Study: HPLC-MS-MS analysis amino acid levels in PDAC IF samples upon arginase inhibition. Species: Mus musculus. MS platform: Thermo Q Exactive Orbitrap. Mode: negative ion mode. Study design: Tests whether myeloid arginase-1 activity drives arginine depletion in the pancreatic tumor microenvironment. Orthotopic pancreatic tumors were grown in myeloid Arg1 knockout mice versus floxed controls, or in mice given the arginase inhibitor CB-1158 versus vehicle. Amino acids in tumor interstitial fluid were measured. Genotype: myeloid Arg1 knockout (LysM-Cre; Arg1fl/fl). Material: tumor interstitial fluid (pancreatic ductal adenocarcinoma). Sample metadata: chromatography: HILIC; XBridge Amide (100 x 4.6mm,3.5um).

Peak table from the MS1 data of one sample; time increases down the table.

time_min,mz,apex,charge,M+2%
0.11,255.8220,2.6e4,-,-
0.14,162.9399,5.5e4,-,-
0.14,155.8657,5.1e4,-,-
0.14,257.8191,4.2e4,-,-
0.16,153.8687,6.5e4,-,-
0.16,255.9268,1.3e4,-,-
0.19,61.0202,3.7e4,-,-
0.19,171.9470,1.4e4,-,-
0.21,169.8340,2.5e5,-,-
0.21,167.8368,2.1e5,-,-
0.21,180.8403,1.2e4,-,-
0.24,114.9363,1.8e5,-,-
0.24,171.8316,1.2e5,-,-
0.24,160.8684,4.4e4,-,-
0.27,112.0517,5.3e5,-,-
0.32,61.0202,3.7e4,-,-
0.32,149.0245,1.2e4,-,-
0.37,158.8710,6.5e4,-,-
0.37,173.8289,3.2e4,-,-
0.37,60.0197,3.1e4,-,-
0.37,173.9575,1.2e4,-,-
0.39,74.0249,2.3e5,-,-
0.39,141.0114,7.4e4,-,-
0.39,99.0085,2.0e4,-,-
0.39,136.9417,1.3e4,-,-
0.39,130.0415,1.2e4,-,-
0.42,116.9286,5.5e5,-,-
0.42,123.9021,4.7e5,-,-
0.42,256.9608,1.2e4,-,-
0.45,64.0066,1.1e4,-,-
0.50,89.1128,1.6e4,-,-
0.52,270.7781,1.4e4,-,-
0.52,270.8982,1.3e4,-,-
0.52,199.0976,1.2e4,-,-
0.52,156.9996,1.1e4,-,-
0.60,83.0254,3.8e5,-,-
0.60,135.0313,1.6e4,-,-
0.65,130.0923,1.3e4,-,-
0.68,99.0084,1.7e4,-,-
0.68,181.0718,1.3e4,-,-
0.70,120.0316,1.1e4,-,-
0.75,112.0516,5.1e5,-,-
0.75,105.0192,5.0e4,-,-
0.78,73.0296,5.1e5,-,-
0.78,87.0090,2.6e5,-,-
0.78,74.0249,2.4e5,-,-
0.78,410.9038,1.2e4,-,-
0.86,83.0254,3.7e5,-,-
0.86,328.9590,4.7e4,-,-
0.86,162.8662,2.0e4,-,-
0.86,233.9242,1.4e4,-,-
0.88,116.9286,5.4e5,-,-
0.88,386.8594,1.2e4,-,-
0.88,64.0066,1.1e4,-,-
0.91,112.0516,4.9e5,-,-
0.93,69.0094,3.4e5,-,-
0.93,89.0218,4.6e4,-,-
0.93,156.9844,4.4e4,-,-
0.93,119.0307,2.6e4,-,-
0.96,202.0262,1.2e4,-,-
0.99,100.9608,1.2e4,-,-
1.01,105.0192,5.5e4,-,-
1.01,60.0197,3.5e4,-,-
1.01,130.0834,1.3e4,-,-
1.04,116.9286,5.0e5,-,-
1.04,134.8967,2.2e4,-,-
1.04,140.6679,1.9e4,-,-
1.04,415.3068,1.1e4,-,-
1.06,73.0296,4.8e5,-,-
1.06,170.9113,1.2e4,-,-
1.11,87.0090,2.7e5,-,-
1.11,315.2544,1.2e4,-,-
1.14,410.9037,1.2e4,-,-
1.16,83.0254,4.1e5,-,-
1.19,156.9842,5.1e4,-,-
1.19,270.7782,1.5e4,-,-
1.22,141.0646,2.5e4,-,-
1.22,186.0772,1.4e4,-,-
1.22,131.0845,1.2e4,-,-
1.24,121.0311,3.1e4,-,-
1.24,99.0085,1.7e4,-,-
1.27,119.0306,2.6e4,-,-
1.27,166.9838,1.2e4,-,-
1.29,73.0296,5.1e5,-,-
1.29,89.0020,2.4e4,-,-
1.32,140.9718,3.6e4,-,-
1.32,346.8790,1.8e4,-,-
1.32,141.9237,1.5e4,-,-
1.32,118.0228,1.5e4,-,-
1.32,240.7930,1.2e4,-,-
1.32,393.9748,1.1e4,-,-
1.32,150.8897,1.1e4,-,-
1.34,141.0369,1.3e4,-,-
1.37,114.9207,1.8e4,-,-
1.40,140.9988,1.4e4,-,-
1.40,140.9865,1.3e4,-,-
1.40,306.8533,1.2e4,-,-
1.45,141.0114,8.0e4,-,-
1.47,112.0516,5.0e5,-,-
1.47,141.0285,1.5e4,-,-
1.47,202.9874,1.1e4,-,-
1.50,99.0085,1.8e4,-,-
1.52,64.0066,1.3e4,-,-
1.52,130.0924,1.3e4,-,-
1.58,112.0516,4.8e5,-,-
1.58,141.0117,6.0e4,-,-
1.58,114.9205,1.6e4,-,-
1.60,74.0249,2.5e5,-,-
1.60,105.0192,5.3e4,-,-
1.60,304.2363,1.3e4,-,-
1.63,156.9850,4.4e4,-,-
1.63,174.9342,1.6e4,-,-
1.63,200.0232,1.1e4,-,-
1.65,136.9417,1.2e4,-,-
1.68,116.9286,5.0e5,-,-
1.68,112.0517,4.8e5,-,-
1.68,141.0618,3.2e4,-,-
1.68,89.0476,2.2e4,-,-
1.68,140.9974,1.6e4,-,-
1.71,99.0084,1.6e4,-,-
1.71,330.8984,1.5e4,-,-
1.71,192.9674,1.2e4,-,-
1.71,366.8865,1.2e4,-,-
1.73,250.9815,2.2e5,-,-
1.73,293.0284,2.9e4,-,-
1.73,251.9805,2.3e4,-,-
1.73,256.9608,1.4e4,-,-
1.73,118.0228,1.1e4,-,-
1.76,252.9785,8.7e4,-,-
1.76,156.9844,4.5e4,-,-
1.78,288.9089,7.5e4,-,-
1.78,140.9718,2.8e4,-,-
1.78,130.0923,1.4e4,-,-
1.78,260.7615,1.2e4,-,-
1.81,169.8775,6.1e4,-,-
1.81,400.3072,1.3e4,-,-
1.83,99.0084,1.6e4,-,-
1.86,306.8535,1.2e4,-,-
1.86,396.9841,1.2e4,-,-
1.86,271.2276,1.2e4,-,-
1.89,105.0192,4.8e4,-,-
1.89,89.0375,2.0e4,-,-
1.89,127.9965,1.7e4,-,-
1.91,270.8982,1.3e4,-,-
2.01,73.0296,5.0e5,-,-
2.01,178.8424,1.3e4,-,-
2.07,114.9207,1.6e4,-,-
2.07,256.9607,1.2e4,-,-
2.09,72.0092,1.4e4,-,-
2.12,99.0085,1.7e4,-,-
2.17,156.9846,4.4e4,-,-
2.17,178.8432,1.4e4,-,-
2.19,119.0308,2.6e4,-,-
2.22,73.0296,4.8e5,-,-
2.22,112.0517,4.7e5,-,-
2.22,105.0192,4.8e4,-,-
2.27,131.0845,1.3e4,-,-
2.27,136.9744,1.2e4,-,-
2.27,89.0151,1.1e4,-,-
2.32,256.7670,1.2e4,-,-
2.32,192.9673,1.2e4,-,-
2.35,206.8790,1.2e4,-,-
2.35,219.0072,1.2e4,-,-
2.37,89.1128,1.7e4,-,-
2.37,140.8403,1.1e4,-,-
2.40,105.0192,5.2e4,-,-
2.40,130.0415,1.2e4,-,-
2.43,248.9732,1.1e5,-,-
2.43,236.9528,8.0e4,-,-
2.43,141.0113,7.3e4,-,-
2.43,157.0441,1.8e4,-,-
2.43,141.1928,1.6e4,-,-
2.43,228.9933,1.3e4,-,-
2.43,289.9085,1.1e4,-,-
2.45,119.0312,2.5e4,-,-
2.45,120.0316,1.8e4,-,-
2.45,198.9755,1.3e4,-,-
2.45,119.0409,1.2e4,-,-
2.45,126.0197,1.1e4,-,-
2.48,73.0296,4.8e5,-,-
2.48,83.0254,3.9e5,-,-
2.48,156.9849,4.1e4,-,-
2.48,140.9727,3.2e4,-,-
2.48,136.9417,1.3e4,-,-
2.53,169.8744,1.3e4,-,-
2.58,116.9286,6.0e5,-,-
2.58,60.0198,3.2e4,-,-
2.58,99.0083,1.8e4,-,-
2.68,170.9113,1.5e4,-,-
2.68,89.0149,1.3e4,-,-
2.68,166.8607,1.2e4,-,-
2.68,65.0286,1.2e4,-,-
2.73,287.9114,2.9e4,-,-
2.73,65.0163,2.0e4,-,-
2.73,237.9524,1.5e4,-,-
2.73,270.8983,1.2e4,-,-
2.76,73.0296,4.8e5,-,-
2.76,156.9848,3.7e4,-,-
2.76,119.0308,2.2e4,-,-
2.76,144.8696,1.2e4,-,-
2.79,61.0205,3.5e4,-,-
2.81,305.0820,3.3e4,-,-
2.81,272.8830,2.7e4,-,-
2.81,174.0037,1.5e4,-,-
2.81,189.8615,1.4e4,-,-
2.81,399.0071,1.2e4,-,-
2.81,157.0131,1.2e4,-,-
2.84,83.0254,4.0e5,-,-
2.84,96.9696,5.8e4,-,-
2.84,121.0312,3.1e4,-,-
2.84,99.0085,1.7e4,-,-
2.84,166.8353,1.7e4,-,-
2.84,318.7202,1.3e4,-,-
2.86,169.8776,6.5e4,-,-
2.86,65.0163,2.2e4,-,-
2.86,114.9206,1.6e4,-,-
2.89,116.9286,6.0e5,-,-
2.89,105.0192,5.3e4,-,-
2.89,174.9341,1.3e4,-,-
2.89,181.0718,1.1e4,-,-
2.99,141.0117,8.4e4,-,-
2.99,141.0634,2.8e4,-,-
2.99,116.0686,1.9e4,-,-
2.99,89.0480,1.8e4,-,-
2.99,141.0360,1.6e4,-,-
3.02,143.0362,1.9e4,-,-
3.02,132.0568,1.2e4,-,-
3.02,180.8402,1.2e4,-,-
3.05,174.0078,1.2e4,-,-
3.07,136.8917,6.4e5,-,-
3.07,121.0298,4.2e5,-,-
3.07,194.9058,1.9e5,-,-
3.07,105.0192,4.6e4,-,-
3.07,125.9003,4.3e4,-,-
3.07,195.9058,3.5e4,-,-
3.07,391.9777,2.9e4,-,-
3.07,213.0559,2.9e4,-,-
3.07,119.0314,2.3e4,-,-
3.07,99.0085,1.7e4,-,-
3.07,178.8433,1.6e4,-,-
3.07,123.0200,1.3e4,-,-
3.07,271.0409,1.1e4,-,-
3.07,127.0765,1.1e4,-,-
3.10,118.9269,1.6e4,-,-
3.10,130.0823,1.4e4,-,-
3.15,166.0226,2.1e4,-,-
3.15,190.9704,1.5e4,-,-
3.15,243.0460,1.2e4,-,-
3.15,393.9749,1.2e4,-,-
3.17,241.0304,1.1e5,-,-
3.17,243.0274,4.2e4,-,-
3.17,277.0070,3.0e4,-,-
3.20,202.0262,1.4e4,-,-
3.23,160.9353,1.4e5,-,-
3.23,89.0277,4.0e4,-,-
3.23,99.0086,1.6e4,-,-
3.25,144.9648,3.7e4,-,-
3.25,253.0343,3.2e4,-,-
3.25,271.2276,1.7e4,-,-
3.28,473.3094,5.4e5,1,-
3.28,489.2777,5.0e5,1,9
3.28,298.9430,3.0e5,-,-
3.28,159.9392,8.1e4,-,-
3.28,297.2435,5.2e4,-,-
3.28,461.2104,4.6e4,-,-
3.28,487.3250,4.0e4,-,-
3.28,156.9844,3.9e4,-,-
3.28,232.1707,3.9e4,-,-
3.28,471.2940,2.5e4,-,-
3.28,479.3566,2.5e4,-,-
3.28,217.0117,2.1e4,-,-
3.28,173.1184,1.6e4,-,-
3.30,158.9391,5.4e5,-,-
3.30,265.0748,5.1e5,1,-
3.30,457.2784,3.3e5,1,-
3.30,361.2022,2.3e5,1,-
3.30,265.1081,2.0e5,1,-
3.30,445.2784,1.9e5,1,-
3.30,417.2472,1.5e5,1,-
3.30,459.2595,8.9e4,-,-
3.30,431.2629,8.8e4,1,-
3.30,141.0117,6.3e4,-,-
3.30,423.2936,4.3e4,-,-
3.30,279.1238,4.1e4,-,-
3.30,341.1799,3.7e4,-,-
3.30,337.3115,3.2e4,-,-
3.30,437.3099,3.0e4,-,-
3.30,339.3272,2.9e4,-,-
3.30,199.1704,2.7e4,-,-
3.30,327.1639,2.6e4,-,-
3.30,171.1391,2.3e4,-,-
3.30,150.8896,2.2e4,-,-
3.30,315.2543,2.1e4,-,-
3.30,299.2593,1.7e4,-,-
3.33,316.0177,2.5e5,-,-
3.33,389.2159,2.4e5,1,-
3.33,403.2316,2.4e5,1,-
3.33,365.0340,2.0e5,1,-
3.33,347.1866,1.9e5,1,-
3.33,395.2626,1.4e5,1,-
3.33,479.3199,9.4e4,-,-
3.33,382.2501,8.5e4,-,-
3.33,409.2785,7.1e4,-,-
3.33,351.2212,6.9e4,-,-
3.33,463.2884,6.7e4,-,-
3.33,167.0714,5.5e4,-,-
3.33,429.2105,4.9e4,-,-
3.33,318.0135,4.6e4,-,-
3.33,409.2634,3.1e4,-,-
3.33,156.9447,3.0e4,-,-
3.33,407.2627,3.0e4,-,-
3.33,421.2772,2.9e4,-,-
3.33,308.1982,2.7e4,-,-
3.33,221.1548,2.3e4,-,-
3.33,134.8905,2.0e4,-,-
3.33,185.1184,1.8e4,-,-
3.35,223.0284,3.9e5,-,-
3.35,367.2319,3.4e5,1,-
3.35,240.0585,2.6e5,-,-
3.35,321.2108,2.5e5,1,-
3.35,314.0781,2.2e5,-,-
3.35,241.0565,2.0e5,-,-
3.35,166.0405,1.6e5,-,-
3.35,315.0752,1.4e5,-,-
3.35,91.0221,1.2e5,-,-
3.35,475.2898,1.2e5,1,-
3.35,149.0096,1.1e5,-,-
3.35,473.4002,1.0e5,1,-
3.35,259.8162,8.3e4,-,-
3.35,424.2246,7.9e4,-,-
3.35,297.0472,6.8e4,-,-
3.35,445.2422,6.6e4,1,-
3.35,261.1859,6.2e4,-,-
3.35,365.2371,5.9e4,-,-
3.35,261.0575,5.1e4,-,-
3.35,224.0277,4.7e4,-,-
3.35,225.0251,4.2e4,-,-
3.35,301.0517,4.1e4,-,-
3.35,80.9648,3.7e4,-,-
3.35,80.9636,3.5e4,-,-
3.35,379.2318,3.4e4,-,-
3.35,268.7789,3.3e4,-,-
3.35,375.2005,2.7e4,-,-
3.38,135.8948,3.9e5,1,36
3.38,255.8223,2.0e5,-,-
3.38,257.8191,1.9e5,-,-
3.38,153.8686,1.6e5,-,-
3.38,459.3269,1.3e5,1,-
3.38,403.3583,1.3e5,1,-
3.38,489.3950,1.1e5,-,-
3.38,155.8657,9.4e4,-,-
3.38,266.8885,8.0e4,-,-
3.38,431.2268,7.7e4,-,-
3.38,463.3791,7.0e4,-,-
3.38,107.9562,4.8e4,-,-
3.38,487.3796,4.2e4,-,-
3.38,80.9630,3.5e4,-,-
3.38,212.0023,2.6e4,-,-
3.38,254.2205,2.3e4,-,-
3.38,60.0045,2.0e4,-,-
3.40,132.9002,1.8e5,-,-
3.40,100.9459,9.0e4,-,-
3.40,245.0125,5.9e4,-,-
3.40,339.1793,4.2e4,-,-
3.40,178.8412,2.7e4,-,-
3.43,300.0685,6.1e5,1,-
3.43,98.9489,3.2e5,-,-
3.43,197.8079,3.0e5,-,-
3.43,195.8109,2.6e5,-,-
3.43,148.9526,2.3e5,-,-
3.43,199.8050,1.6e5,-,-
3.43,299.0724,1.2e5,-,-
3.43,87.0037,5.8e4,-,-
3.43,162.8392,5.8e4,-,-
3.43,266.9967,5.0e4,-,-
3.43,382.2355,5.0e4,-,-
3.43,180.8402,3.1e4,-,-
3.45,277.0524,1.8e5,-,-
3.45,423.1627,1.4e5,-,-
3.47,229.0175,3.9e5,-,-
3.47,242.1762,2.9e5,-,-
3.47,409.1464,1.4e5,-,-
3.50,375.1632,5.8e5,1,-
3.50,377.0714,3.6e5,-,-
3.50,477.3721,2.9e5,-,-
3.50,335.0595,2.2e5,-,-
3.52,339.9785,3.8e5,-,-
3.52,437.2214,2.8e5,-,-
3.52,381.2316,2.7e5,-,-
3.52,457.2262,2.6e5,-,-
3.52,351.0190,2.3e5,-,-
3.52,307.1951,1.6e5,-,-
3.52,259.0990,1.5e5,-,-
3.54,353.2158,7.0e5,-,-
3.54,337.2061,6.1e5,-,-
3.54,420.2975,5.3e5,-,-
3.54,447.3337,5.3e5,-,-
3.54,441.2509,5.3e5,-,-
3.54,104.4578,4.7e5,-,-
3.54,279.1635,4.5e5,-,-
